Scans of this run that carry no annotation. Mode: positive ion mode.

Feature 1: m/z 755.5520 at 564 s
* mz:117.094 | h:72
* mz:175.138 | h:41
* mz:331.210 | h:63
* mz:389.261 | h:49
* mz:447.297 | h:82
* mz:505.343 | h:75
* mz:563.382 | h:71
* mz:621.426 | h:50
* mz:737.510 | h:61
* mz:753.494 | h:100

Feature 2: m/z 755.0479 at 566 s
* mz:115.078 | h:55
* mz:117.093 | h:54
* mz:175.135 | h:63
* mz:447.298 | h:80
* mz:505.346 | h:61
* mz:563.384 | h:57
* mz:621.431 | h:40
* mz:679.465 | h:51
* mz:737.508 | h:42
* mz:753.497 | h:100

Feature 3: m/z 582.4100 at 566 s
* mz:558.011 | h:3
* mz:579.361 | h:10
* mz:580.371 | h:2
* mz:582.409 | h:100

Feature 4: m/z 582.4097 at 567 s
* mz:558.017 | h:1
* mz:579.356 | h:5
* mz:580.362 | h:2
* mz:582.410 | h:100

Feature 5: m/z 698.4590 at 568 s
* mz:117.092 | h:5
* mz:282.282 | h:6
* mz:384.325 | h:5
* mz:401.344 | h:5
* mz:417.255 | h:4
* mz:675.466 | h:10
* mz:680.660 | h:5
* mz:681.660 | h:5
* mz:695.470 | h:4
* mz:698.458 | h:100

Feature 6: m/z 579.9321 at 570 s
* mz:115.112 | h:42
* mz:337.108 | h:66
* mz:576.424 | h:35
* mz:577.388 | h:100
* mz:578.399 | h:32

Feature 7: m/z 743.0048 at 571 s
* mz:99.083 | h:5
* mz:115.077 | h:5
* mz:175.133 | h:5
* mz:387.238 | h:7
* mz:389.258 | h:5
* mz:447.300 | h:5
* mz:505.346 | h:7
* mz:563.380 | h:5
* mz:741.490 | h:6
* mz:743.006 | h:100

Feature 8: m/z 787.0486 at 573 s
* mz:115.078 | h:1
* mz:117.089 | h:3
* mz:175.133 | h:2
* mz:337.106 | h:2
* mz:389.253 | h:2
* mz:505.339 | h:4
* mz:563.383 | h:3
* mz:737.508 | h:1
* mz:785.538 | h:7
* mz:787.048 | h:100

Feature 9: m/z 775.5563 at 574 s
* mz:117.093 | h:100
* mz:157.106 | h:45
* mz:175.135 | h:66
* mz:389.254 | h:74
* mz:447.298 | h:92
* mz:505.340 | h:91
* mz:563.386 | h:73
* mz:621.426 | h:63
* mz:679.467 | h:55
* mz:737.515 | h:49

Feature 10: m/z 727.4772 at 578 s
* mz:87.044 | h:9
* mz:108.087 | h:14
* mz:117.091 | h:12
* mz:157.128 | h:7
* mz:175.132 | h:10
* mz:233.177 | h:7
* mz:447.300 | h:9
* mz:725.504 | h:47
* mz:725.839 | h:56
* mz:727.481 | h:100

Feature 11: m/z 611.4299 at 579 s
* mz:611.284 | h:1
* mz:611.430 | h:100
* mz:611.763 | h:1

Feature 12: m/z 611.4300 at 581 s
* mz:115.114 | h:1
* mz:611.430 | h:100

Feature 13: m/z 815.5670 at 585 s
* mz:157.102 | h:1
* mz:175.134 | h:1
* mz:337.111 | h:1
* mz:447.297 | h:3
* mz:563.379 | h:1
* mz:621.422 | h:2
* mz:622.437 | h:1
* mz:679.467 | h:2
* mz:737.502 | h:1
* mz:815.568 | h:100

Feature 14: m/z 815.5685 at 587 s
* mz:117.088 | h:1
* mz:186.125 | h:1
* mz:337.106 | h:1
* mz:447.299 | h:1
* mz:505.344 | h:1
* mz:563.379 | h:1
* mz:621.428 | h:1
* mz:679.464 | h:1
* mz:737.508 | h:1
* mz:815.567 | h:100

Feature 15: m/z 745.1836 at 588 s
* mz:87.046 | h:3
* mz:117.092 | h:3
* mz:157.104 | h:3
* mz:337.111 | h:3
* mz:447.297 | h:4
* mz:467.817 | h:3
* mz:496.335 | h:5
* mz:525.359 | h:4
* mz:679.479 | h:3
* mz:745.184 | h:100

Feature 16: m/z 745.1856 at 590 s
* mz:87.046 | h:3
* mz:117.094 | h:4
* mz:175.140 | h:3
* mz:203.093 | h:3
* mz:337.109 | h:4
* mz:389.249 | h:3
* mz:447.292 | h:4
* mz:467.310 | h:3
* mz:563.381 | h:3
* mz:745.183 | h:100

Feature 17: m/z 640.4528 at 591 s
* mz:325.199 | h:5
* mz:337.108 | h:3
* mz:640.451 | h:100

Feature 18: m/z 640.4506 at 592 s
* mz:173.156 | h:1
* mz:325.200 | h:3
* mz:337.106 | h:2
* mz:640.450 | h:100

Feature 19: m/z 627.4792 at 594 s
* mz:115.113 | h:15
* mz:117.093 | h:8
* mz:173.156 | h:24
* mz:311.225 | h:8
* mz:369.262 | h:7
* mz:445.315 | h:6
* mz:542.017 | h:8
* mz:560.028 | h:6
* mz:624.038 | h:100
* mz:625.043 | h:11

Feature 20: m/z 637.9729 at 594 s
* mz:325.199 | h:100
* mz:337.109 | h:74
* mz:635.429 | h:67

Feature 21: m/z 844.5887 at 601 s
* mz:117.089 | h:1
* mz:157.103 | h:1
* mz:186.127 | h:2
* mz:331.218 | h:1
* mz:389.256 | h:2
* mz:505.346 | h:2
* mz:563.382 | h:2
* mz:621.415 | h:1
* mz:679.455 | h:2
* mz:844.588 | h:100

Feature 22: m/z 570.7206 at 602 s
* mz:174.073 | h:5
* mz:175.070 | h:5
* mz:203.094 | h:3
* mz:207.008 | h:3
* mz:209.028 | h:3
* mz:233.117 | h:3
* mz:249.066 | h:3
* mz:365.145 | h:3
* mz:438.802 | h:3
* mz:570.724 | h:100

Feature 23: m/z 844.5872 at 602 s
* mz:115.075 | h:2
* mz:157.107 | h:2
* mz:175.134 | h:2
* mz:186.127 | h:2
* mz:215.143 | h:1
* mz:337.109 | h:1
* mz:505.335 | h:3
* mz:563.383 | h:2
* mz:621.422 | h:2
* mz:844.586 | h:100

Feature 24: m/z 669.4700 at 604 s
* mz:173.156 | h:2
* mz:365.136 | h:2
* mz:667.414 | h:7
* mz:669.472 | h:100

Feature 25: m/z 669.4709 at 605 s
* mz:173.157 | h:2
* mz:365.138 | h:2
* mz:667.413 | h:5
* mz:669.471 | h:100

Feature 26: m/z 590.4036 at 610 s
* mz:174.075 | h:3
* mz:232.115 | h:2
* mz:233.113 | h:2
* mz:249.051 | h:2
* mz:409.270 | h:2
* mz:447.306 | h:3
* mz:563.385 | h:2
* mz:590.404 | h:100

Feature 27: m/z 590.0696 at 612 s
* mz:174.076 | h:4
* mz:175.076 | h:2
* mz:204.093 | h:2
* mz:232.118 | h:3
* mz:389.258 | h:2
* mz:447.303 | h:2
* mz:505.334 | h:2
* mz:539.286 | h:2
* mz:563.385 | h:2
* mz:590.069 | h:100

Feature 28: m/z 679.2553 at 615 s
* mz:117.091 | h:5
* mz:175.138 | h:4
* mz:190.907 | h:3
* mz:337.108 | h:52
* mz:338.111 | h:7
* mz:365.139 | h:100
* mz:366.142 | h:20
* mz:677.419 | h:4

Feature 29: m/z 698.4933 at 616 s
* mz:698.490 | h:100

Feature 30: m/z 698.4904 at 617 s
* mz:117.094 | h:2
* mz:695.729 | h:2
* mz:698.493 | h:100

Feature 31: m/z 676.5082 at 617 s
* mz:115.075 | h:6
* mz:117.095 | h:18
* mz:173.154 | h:8
* mz:175.134 | h:8
* mz:268.877 | h:6
* mz:286.887 | h:6
* mz:337.107 | h:58
* mz:338.109 | h:15
* mz:365.139 | h:100
* mz:366.144 | h:18

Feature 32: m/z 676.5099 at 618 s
* mz:117.092 | h:16
* mz:174.156 | h:5
* mz:175.135 | h:7
* mz:233.173 | h:6
* mz:286.885 | h:5
* mz:337.107 | h:37
* mz:338.116 | h:7
* mz:365.140 | h:100
* mz:366.139 | h:12
* mz:367.142 | h:4

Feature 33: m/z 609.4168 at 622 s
* mz:117.090 | h:2
* mz:155.078 | h:2
* mz:203.091 | h:2
* mz:232.117 | h:2
* mz:249.062 | h:1
* mz:261.135 | h:2
* mz:331.212 | h:2
* mz:409.265 | h:1
* mz:525.352 | h:2
* mz:609.416 | h:100

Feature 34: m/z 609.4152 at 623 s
* mz:115.077 | h:1
* mz:174.077 | h:2
* mz:175.073 | h:2
* mz:387.236 | h:1
* mz:389.251 | h:2
* mz:409.263 | h:1
* mz:438.294 | h:2
* mz:447.296 | h:3
* mz:505.341 | h:2
* mz:609.417 | h:100

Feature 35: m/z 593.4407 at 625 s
* mz:108.087 | h:100
* mz:115.078 | h:31
* mz:117.092 | h:65
* mz:137.108 | h:41
* mz:157.122 | h:37
* mz:175.135 | h:63
* mz:389.256 | h:53
* mz:447.297 | h:37
* mz:505.338 | h:39
* mz:563.383 | h:35

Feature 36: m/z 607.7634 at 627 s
* mz:155.079 | h:53
* mz:174.075 | h:100
* mz:203.095 | h:61
* mz:204.091 | h:32
* mz:232.115 | h:38
* mz:249.063 | h:26
* mz:261.134 | h:33
* mz:389.253 | h:41
* mz:438.295 | h:61
* mz:447.295 | h:40

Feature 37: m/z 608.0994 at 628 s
* mz:174.075 | h:100
* mz:203.090 | h:54
* mz:204.093 | h:56
* mz:232.114 | h:82
* mz:233.113 | h:48
* mz:249.064 | h:66
* mz:447.299 | h:74
* mz:467.308 | h:72
* mz:505.336 | h:53
* mz:563.379 | h:53

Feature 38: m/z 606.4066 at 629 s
* mz:115.078 | h:46
* mz:117.094 | h:50
* mz:155.079 | h:69
* mz:203.094 | h:96
* mz:232.116 | h:100
* mz:233.174 | h:52
* mz:261.136 | h:61
* mz:389.251 | h:57
* mz:409.271 | h:66
* mz:447.298 | h:82

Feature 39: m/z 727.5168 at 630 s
* mz:727.512 | h:94
* mz:727.929 | h:5
* mz:728.016 | h:100

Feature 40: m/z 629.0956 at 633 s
* mz:313.203 | h:2
* mz:331.214 | h:2
* mz:351.228 | h:2
* mz:389.258 | h:3
* mz:409.272 | h:2
* mz:447.292 | h:2
* mz:505.338 | h:3
* mz:563.377 | h:2
* mz:621.417 | h:3
* mz:629.099 | h:100

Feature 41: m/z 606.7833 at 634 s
* mz:59.053 | h:27
* mz:87.043 | h:36
* mz:99.084 | h:27
* mz:115.079 | h:35
* mz:117.091 | h:100
* mz:157.122 | h:48
* mz:175.134 | h:100
* mz:291.214 | h:30
* mz:409.774 | h:26
* mz:603.422 | h:28

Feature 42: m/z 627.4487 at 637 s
* mz:203.095 | h:6
* mz:232.117 | h:8
* mz:389.256 | h:7
* mz:438.287 | h:7
* mz:447.292 | h:9
* mz:542.014 | h:11
* mz:563.383 | h:8
* mz:621.418 | h:8
* mz:624.036 | h:100
* mz:625.037 | h:25

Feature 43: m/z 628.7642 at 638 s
* mz:155.077 | h:2
* mz:174.073 | h:2
* mz:203.095 | h:2
* mz:261.138 | h:2
* mz:389.252 | h:3
* mz:447.295 | h:2
* mz:496.334 | h:2
* mz:505.342 | h:2
* mz:563.377 | h:3
* mz:628.764 | h:100

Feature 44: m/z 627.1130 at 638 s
* mz:174.074 | h:7
* mz:203.094 | h:6
* mz:389.253 | h:7
* mz:409.270 | h:6
* mz:447.297 | h:9
* mz:505.334 | h:8
* mz:542.012 | h:9
* mz:623.037 | h:8
* mz:624.037 | h:100
* mz:625.042 | h:13

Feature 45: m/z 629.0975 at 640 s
* mz:117.094 | h:2
* mz:174.073 | h:2
* mz:203.093 | h:1
* mz:389.253 | h:2
* mz:409.270 | h:1
* mz:447.298 | h:2
* mz:505.338 | h:3
* mz:563.380 | h:3
* mz:621.418 | h:2
* mz:629.098 | h:100

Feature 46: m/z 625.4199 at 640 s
* mz:393.974 | h:2
* mz:455.991 | h:2
* mz:475.996 | h:3
* mz:477.994 | h:4
* mz:540.010 | h:11
* mz:541.013 | h:2
* mz:558.021 | h:4
* mz:622.033 | h:100
* mz:623.036 | h:26

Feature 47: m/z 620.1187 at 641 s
* mz:331.957 | h:9
* mz:393.974 | h:20
* mz:413.980 | h:14
* mz:415.975 | h:12
* mz:455.990 | h:17
* mz:475.998 | h:22
* mz:477.993 | h:40
* mz:540.010 | h:100
* mz:541.011 | h:10
* mz:558.020 | h:37

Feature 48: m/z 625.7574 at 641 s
* mz:393.975 | h:6
* mz:455.991 | h:4
* mz:475.997 | h:5
* mz:477.996 | h:8
* mz:540.009 | h:16
* mz:541.013 | h:9
* mz:558.021 | h:6
* mz:622.034 | h:97
* mz:623.037 | h:100
* mz:624.038 | h:17

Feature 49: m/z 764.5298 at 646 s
* mz:234.183 | h:6
* mz:389.251 | h:5
* mz:409.777 | h:5
* mz:438.291 | h:10
* mz:438.785 | h:6
* mz:447.294 | h:7
* mz:467.310 | h:7
* mz:496.335 | h:10
* mz:679.478 | h:7
* mz:764.531 | h:100

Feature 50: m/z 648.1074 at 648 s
* mz:174.071 | h:2
* mz:175.137 | h:2
* mz:337.106 | h:24
* mz:338.112 | h:3
* mz:409.272 | h:2
* mz:438.290 | h:3
* mz:467.314 | h:2
* mz:525.359 | h:2
* mz:563.376 | h:2
* mz:648.109 | h:100

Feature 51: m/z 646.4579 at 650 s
* mz:174.072 | h:46
* mz:175.133 | h:43
* mz:203.091 | h:59
* mz:337.110 | h:97
* mz:389.253 | h:48
* mz:409.270 | h:51
* mz:438.292 | h:54
* mz:447.298 | h:100
* mz:467.310 | h:42
* mz:621.421 | h:67

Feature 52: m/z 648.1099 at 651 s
* mz:337.106 | h:13
* mz:389.252 | h:3
* mz:409.270 | h:2
* mz:438.292 | h:3
* mz:447.299 | h:3
* mz:505.340 | h:3
* mz:525.354 | h:2
* mz:563.379 | h:4
* mz:621.420 | h:3
* mz:648.112 | h:100

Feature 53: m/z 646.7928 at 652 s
* mz:203.093 | h:61
* mz:232.116 | h:51
* mz:337.105 | h:89
* mz:380.251 | h:59
* mz:389.255 | h:82
* mz:409.267 | h:86
* mz:438.292 | h:68
* mz:447.295 | h:93
* mz:563.380 | h:79
* mz:621.423 | h:100

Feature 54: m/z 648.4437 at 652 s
* mz:337.108 | h:10
* mz:389.252 | h:3
* mz:409.270 | h:2
* mz:438.289 | h:2
* mz:447.300 | h:3
* mz:467.313 | h:2
* mz:505.341 | h:4
* mz:563.385 | h:3
* mz:621.421 | h:3
* mz:648.445 | h:100

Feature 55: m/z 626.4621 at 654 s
* mz:117.092 | h:3
* mz:477.991 | h:3
* mz:478.997 | h:2
* mz:540.005 | h:3
* mz:541.014 | h:10
* mz:542.017 | h:2
* mz:559.021 | h:3
* mz:622.032 | h:3
* mz:623.035 | h:100
* mz:624.040 | h:29

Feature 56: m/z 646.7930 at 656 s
* mz:203.093 | h:46
* mz:337.107 | h:100
* mz:389.251 | h:42
* mz:409.269 | h:66
* mz:438.292 | h:58
* mz:447.293 | h:85
* mz:467.314 | h:52
* mz:505.339 | h:63
* mz:563.381 | h:54
* mz:621.426 | h:54

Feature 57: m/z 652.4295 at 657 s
* mz:232.114 | h:4
* mz:337.106 | h:62
* mz:338.109 | h:16
* mz:505.346 | h:5
* mz:648.446 | h:15
* mz:648.780 | h:100
* mz:649.113 | h:91
* mz:649.449 | h:44
* mz:649.779 | h:13
* mz:650.120 | h:6

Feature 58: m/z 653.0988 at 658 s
* mz:174.068 | h:9
* mz:337.106 | h:100
* mz:338.111 | h:22
* mz:447.293 | h:7
* mz:621.416 | h:8
* mz:622.434 | h:6
* mz:649.450 | h:16
* mz:649.780 | h:18
* mz:650.111 | h:7
* mz:653.100 | h:11

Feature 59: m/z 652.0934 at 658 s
* mz:117.091 | h:2
* mz:337.107 | h:32
* mz:338.110 | h:7
* mz:505.341 | h:4
* mz:648.105 | h:8
* mz:648.445 | h:100
* mz:648.779 | h:94
* mz:649.113 | h:66
* mz:649.450 | h:28
* mz:649.784 | h:7

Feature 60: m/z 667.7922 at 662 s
* mz:117.092 | h:4
* mz:313.207 | h:3
* mz:380.249 | h:3
* mz:389.255 | h:7
* mz:438.296 | h:4
* mz:438.793 | h:3
* mz:467.309 | h:4
* mz:496.831 | h:4
* mz:505.339 | h:6
* mz:667.791 | h:100

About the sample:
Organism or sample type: Homo sapiens
MS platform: maXis
Preparation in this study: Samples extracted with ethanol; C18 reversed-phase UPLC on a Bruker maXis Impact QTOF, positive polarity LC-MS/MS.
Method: C18 RP-UPLC maXis Impact positive mode
Material: skin swab
Clinical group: healthy late preterm infant
Tags: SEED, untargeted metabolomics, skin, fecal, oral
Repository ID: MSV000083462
